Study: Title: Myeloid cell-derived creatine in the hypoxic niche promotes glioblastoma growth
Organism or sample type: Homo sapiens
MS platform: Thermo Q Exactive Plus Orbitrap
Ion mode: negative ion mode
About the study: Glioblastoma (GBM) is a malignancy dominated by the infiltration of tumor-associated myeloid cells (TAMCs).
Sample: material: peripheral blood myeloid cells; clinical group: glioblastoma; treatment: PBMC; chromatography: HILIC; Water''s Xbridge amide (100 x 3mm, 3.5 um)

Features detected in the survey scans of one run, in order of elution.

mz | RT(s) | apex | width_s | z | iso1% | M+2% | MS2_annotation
286.9780 | 513 | 4.0e5 | 10 | - | - | - |
271.0039 | 513 | 2.8e5 | 10 | - | - | - |
60.0171 | 515 | 3.5e6 | 8 | - | - | - |
306.0866 | 515 | 2.2e6 | 8 | 1 | 11 | 4 |
206.0105 | 515 | 3.4e5 | 10 | - | - | - |
217.0485 | 517 | 1.4e7 | 12 | 1 | 6 | 32 |
181.0719 | 517 | 5.7e6 | 10 | 1 | 6 | - |
120.0383 | 517 | 1.4e6 | 22 | - | - | - |
241.0929 | 517 | 1.1e6 | 10 | 1 | 7 | - |
244.0674 | 517 | 3.2e5 | 12 | - | - | - |
121.0392 | 517 | 3.0e5 | 176 | - | - | - |
60.0171 | 519 | 3.9e6 | 46 | 1 | 2 | - |
88.0406 | 519 | 2.1e6 | 24 | - | - | - |
114.0560 | 521 | 1.3e6 | 26 | - | - | - |
92.0346 | 523 | 3.6e6 | 36 | - | - | - |
96.9696 | 523 | 1.9e6 | 12 | - | - | - |
112.0516 | 523 | 7.2e5 | 24 | - | - | - |
89.0247 | 525 | 6.6e6 | 14 | - | - | - |
61.0180 | 525 | 2.3e6 | 64 | - | - | - |
130.0874 | 525 | 1.6e6 | 18 | - | - | - | C6H12NO2-
135.0300 | 527 | 7.7e5 | 6 | 1 | 5 | - |
112.0516 | 531 | 7.4e5 | 32 | - | - | - |
175.0249 | 533 | 5.7e6 | 10 | 1 | 6 | 1 | C6H7O6-
60.0171 | 533 | 3.9e6 | 16 | - | - | - |
119.0350 | 535 | 3.1e7 | 187 | - | - | - |
226.9965 | 535 | 7.2e6 | 10 | 1 | 7 | 32 |
208.9859 | 535 | 2.8e6 | 12 | 1 | 7 | 26 |
173.0092 | 535 | 1.1e6 | 10 | 1 | 6 | - | Dehydroascorbic acid, C6H6O6 [M-H]-
142.9986 | 535 | 6.0e5 | 14 | - | - | - |
99.0086 | 535 | 3.0e5 | 10 | - | - | - |
89.0246 | 537 | 5.8e6 | 18 | - | - | - |
60.0171 | 539 | 3.5e6 | 12 | - | - | - |
96.9696 | 543 | 2.2e6 | 34 | - | - | - |
120.0383 | 543 | 1.4e6 | 24 | - | - | - |
208.9347 | 543 | 2.9e5 | 38 | - | - | - |
130.0873 | 549 | 1.5e6 | 22 | - | - | - | C6H12NO2-
103.0035 | 553 | 6.5e5 | 12 | - | - | - |
89.0246 | 557 | 4.9e6 | 10 | - | - | - |
130.0874 | 565 | 1.4e6 | 18 | - | - | - | C6H12NO2-
112.0516 | 565 | 7.4e5 | 8 | 1 | 7 | - |
61.0181 | 566 | 2.0e6 | 14 | - | - | - |
96.9696 | 566 | 2.0e6 | 12 | 1 | 1 | 32 |
61.9882 | 566 | 4.7e5 | 34 | - | - | - |
60.0171 | 568 | 3.6e6 | 14 | - | - | - |
88.0406 | 570 | 2.4e6 | 14 | - | - | - |
105.0192 | 570 | 4.8e5 | 44 | - | - | - | C3H5O4-
108.0124 | 572 | 2.4e6 | 6 | 1 | 2 | 5 |
89.0246 | 574 | 5.0e6 | 22 | - | - | - |
128.0353 | 578 | 1.5e6 | 17 | - | - | - | C5H6NO3-
132.9464 | 578 | 1.3e6 | 10 | - | - | - |
112.0516 | 578 | 8.0e5 | 27 | - | - | - |
156.9827 | 578 | 4.6e5 | 23 | - | - | - |
416.0224 | 578 | 3.1e5 | 100 | - | - | - |
157.0450 | 582 | 3.1e5 | 19 | - | - | - |
221.0306 | 582 | 3.0e5 | 15 | - | - | - |
60.0171 | 584 | 4.0e6 | 25 | 1 | 2 | - |
156.9962 | 584 | 9.7e5 | 15 | - | - | - |
157.0423 | 584 | 3.6e5 | 13 | - | - | - |
156.9909 | 586 | 1.5e8 | 17 | 1 | 4 | 7 |
254.9679 | 586 | 9.3e6 | 13 | 1 | 6 | 13 |
352.9452 | 586 | 6.2e6 | 11 | 1 | 10 | 19 |
142.9752 | 586 | 2.9e6 | 17 | 1 | 3 | 7 |
132.9464 | 586 | 1.9e6 | 13 | - | - | - |
450.9222 | 586 | 1.8e6 | 11 | 1 | 15 | 30 |
310.9344 | 586 | 9.3e5 | 15 | 1 | 8 | 31 |
548.8985 | 586 | 6.2e5 | 10 | 1 | 10 | 30 |
408.9119 | 586 | 6.2e5 | 11 | - | - | - |
134.9434 | 586 | 5.3e5 | 21 | - | - | - |
336.9711 | 586 | 5.0e5 | 23 | 1 | 14 | 16 |
157.1983 | 586 | 4.2e5 | 17 | - | - | - |
216.0280 | 586 | 3.4e5 | 10 | - | - | - |
118.0510 | 588 | 7.3e5 | 17 | - | - | - | C4H8NO3-
156.9995 | 588 | 4.8e5 | 15 | - | - | - |
452.9018 | 588 | 3.0e5 | 15 | - | - | - |
89.0246 | 590 | 4.3e6 | 8 | - | - | - |
88.0406 | 592 | 1.8e6 | 79 | - | - | - |
156.9386 | 592 | 3.7e5 | 13 | - | - | - |
156.7822 | 592 | 2.8e5 | 17 | - | - | - |
92.0346 | 597 | 2.4e6 | 34 | - | - | - |
238.9940 | 599 | 2.3e6 | 13 | - | - | - |
114.0560 | 599 | 1.1e6 | 107 | - | - | - | C5H8NO2-
278.9867 | 599 | 3.0e5 | 7 | - | - | - |
320.9973 | 601 | 2.4e6 | 15 | - | - | - |
403.0005 | 601 | 1.8e6 | 16 | 1 | 17 | - |
119.0170 | 601 | 1.5e6 | 68 | - | - | - |
74.0249 | 601 | 5.6e5 | 127 | - | - | - |
140.9728 | 603 | 1.6e6 | 11 | - | - | - |
485.0033 | 603 | 1.0e6 | 25 | - | - | - |
567.0078 | 603 | 8.8e5 | 13 | - | - | - |
649.0117 | 603 | 6.9e5 | 58 | - | - | - |
128.0354 | 605 | 1.5e6 | 55 | - | - | - | C5H6NO3-
156.0278 | 605 | 4.6e5 | 9 | - | - | - |
283.2643 | 605 | 4.4e5 | 55 | - | - | - |
141.0025 | 605 | 3.3e5 | 11 | - | - | - |
116.9725 | 607 | 2.8e6 | 69 | - | - | - |
141.0091 | 607 | 1.5e6 | 24 | - | - | - |
141.0051 | 607 | 5.5e5 | 18 | - | - | - |
265.0747 | 607 | 3.4e5 | 25 | - | - | - |
140.9570 | 608 | 7.3e5 | 11 | - | - | - |
305.0400 | 608 | 5.6e5 | 16 | - | - | - |
82.0035 | 608 | 4.3e5 | 13 | - | - | - |
364.9794 | 608 | 3.1e5 | 12 | - | - | - |
141.0110 | 610 | 4.2e6 | 22 | - | - | - |
141.0760 | 610 | 7.3e5 | 13 | - | - | - |
180.0415 | 610 | 3.8e5 | 18 | - | - | - |
200.9728 | 612 | 4.3e5 | 18 | - | - | - |
118.9695 | 614 | 1.3e6 | 40 | - | - | - |
141.0353 | 614 | 7.0e5 | 32 | - | - | - |
862.0109 | 614 | 4.2e5 | 25 | - | - | - |
140.9995 | 614 | 4.0e5 | 18 | - | - | - |
144.0245 | 615 | 3.5e5 | 11 | - | - | - |
141.0116 | 617 | 4.1e6 | 26 | - | - | - |
179.0382 | 617 | 3.3e6 | 68 | - | - | - |
140.9714 | 617 | 2.3e6 | 26 | - | - | - |
130.0873 | 617 | 2.3e6 | 116 | - | - | - | C6H12NO2-
140.8423 | 617 | 1.0e6 | 18 | - | - | - |
140.9580 | 617 | 8.2e5 | 18 | - | - | - |
141.0293 | 617 | 6.2e5 | 22 | - | - | - |
145.0617 | 617 | 4.2e5 | 11 | - | - | - | C5H9N2O3-
227.0648 | 619 | 6.8e5 | 11 | - | - | - |
140.9967 | 619 | 5.6e5 | 32 | - | - | - |
223.1114 | 619 | 4.3e5 | 42 | - | - | - |
197.0487 | 619 | 2.9e5 | 27 | - | - | - |
209.0044 | 621 | 2.4e6 | 56 | - | - | - |
362.9822 | 621 | 9.7e5 | 56 | - | - | - |
134.0473 | 621 | 6.0e5 | 214 | - | - | - | C5H4N5-
280.9787 | 623 | 1.1e6 | 58 | - | - | - |
171.0275 | 623 | 8.2e5 | 37 | - | - | - |
142.0226 | 623 | 7.7e5 | 58 | - | - | - |
141.0037 | 623 | 4.8e5 | 10 | - | - | - |
526.9873 | 623 | 4.3e5 | 50 | - | - | - |
127.0013 | 624 | 9.5e6 | 60 | 1 | 5 | - |
616.4996 | 624 | 6.8e5 | 41 | - | - | - |
255.2331 | 624 | 4.5e5 | 58 | - | - | - |
143.0212 | 629 | 4.8e6 | 60 | - | - | - |
141.0115 | 629 | 4.5e6 | 28 | - | - | - |
821.0074 | 629 | 2.5e6 | 42 | 1 | 25 | - |
141.0612 | 629 | 2.3e6 | 21 | - | - | - |
727.0230 | 629 | 1.8e6 | 43 | - | - | - |
141.0773 | 629 | 7.9e5 | 29 | - | - | - |
141.0042 | 629 | 6.6e5 | 35 | - | - | - |
608.9912 | 629 | 3.5e5 | 21 | - | - | - |
701.0269 | 629 | 3.0e5 | 33 | - | - | - |
124.0017 | 629 | 2.7e5 | 15 | - | - | - |
291.0075 | 631 | 2.6e6 | 52 | - | - | - |
389.0312 | 631 | 2.2e6 | 50 | - | - | - |
373.0110 | 631 | 2.0e6 | 47 | - | - | - |
879.0511 | 631 | 1.9e6 | 42 | 1 | 30 | - |
141.0259 | 631 | 1.2e6 | 60 | - | - | - |
455.0140 | 631 | 1.0e6 | 43 | - | - | - |
537.0163 | 631 | 7.4e5 | 45 | - | - | - |
658.0020 | 631 | 6.9e5 | 33 | - | - | - |
809.5288 | 631 | 5.9e5 | 10 | - | - | - |
444.9853 | 631 | 5.3e5 | 49 | - | - | - |
223.1082 | 631 | 4.9e5 | 37 | - | - | - |
174.0375 | 631 | 4.3e5 | 42 | - | - | - |
305.0000 | 631 | 3.7e5 | 17 | - | - | - |
305.1659 | 631 | 3.1e5 | 12 | - | - | - |
253.0306 | 631 | 2.8e5 | 12 | - | - | - |
470.0330 | 633 | 7.2e6 | 47 | 1 | 21 | 5 |
492.9907 | 633 | 1.9e6 | 44 | - | - | - |
645.0188 | 633 | 1.8e6 | 45 | 2 | 41 | - |
768.0267 | 633 | 1.6e6 | 29 | 2 | 54 | - |
780.0066 | 633 | 1.2e6 | 22 | - | - | - |
61.2283 | 633 | 1.0e6 | 45 | - | - | - |
140.9583 | 633 | 8.9e5 | 24 | - | - | - |
619.0231 | 633 | 6.8e5 | 35 | - | - | - |
575.9982 | 633 | 5.6e5 | 42 | - | - | - |
61.2274 | 633 | 5.4e5 | 45 | - | - | - |
739.5042 | 633 | 4.7e5 | 49 | 2 | 138 | - |
308.0310 | 633 | 3.0e5 | 19 | - | - | - |
698.0023 | 634 | 1.5e6 | 42 | - | - | - |
604.0154 | 634 | 1.3e6 | 40 | 2 | 46 | - |
112.0516 | 634 | 8.9e5 | 83 | - | - | - |
709.9821 | 634 | 5.3e5 | 33 | - | - | - |
141.1933 | 636 | 2.2e6 | 43 | - | - | - |
140.8396 | 636 | 1.6e6 | 34 | - | - | - |
686.5230 | 636 | 1.0e6 | 9 | - | - | - |
727.5246 | 636 | 8.8e5 | 17 | - | - | - |
750.9859 | 636 | 5.3e5 | 52 | - | - | - |
510.0255 | 636 | 3.3e5 | 17 | - | - | - |
142.0203 | 638 | 2.8e7 | 62 | - | - | - |
141.0214 | 638 | 4.3e6 | 56 | - | - | - |
574.9949 | 638 | 4.0e6 | 44 | - | - | - |
656.9990 | 638 | 3.8e6 | 42 | - | - | - |
553.0113 | 638 | 1.3e6 | 45 | - | - | - |
809.0271 | 638 | 1.2e6 | 28 | - | - | - |
780.5087 | 638 | 4.5e5 | 40 | - | - | - |
493.9931 | 638 | 3.9e5 | 14 | - | - | - |
891.5325 | 638 | 3.4e5 | 14 | - | - | - |
305.0233 | 640 | 1.5e8 | 50 | - | - | - |
345.0160 | 640 | 5.2e6 | 51 | 1 | 11 | - |
739.0031 | 640 | 3.6e6 | 42 | - | - | - |
307.0276 | 640 | 3.0e6 | 50 | - | - | - |
615.9981 | 640 | 1.9e6 | 38 | - | - | - |
306.0766 | 640 | 1.3e6 | 9 | - | - | - |
850.0309 | 640 | 1.2e6 | 38 | - | - | - |
127.9965 | 640 | 9.3e5 | 58 | - | - | - |
533.9916 | 640 | 8.9e5 | 43 | - | - | - |
838.0505 | 640 | 8.8e5 | 45 | - | - | - |
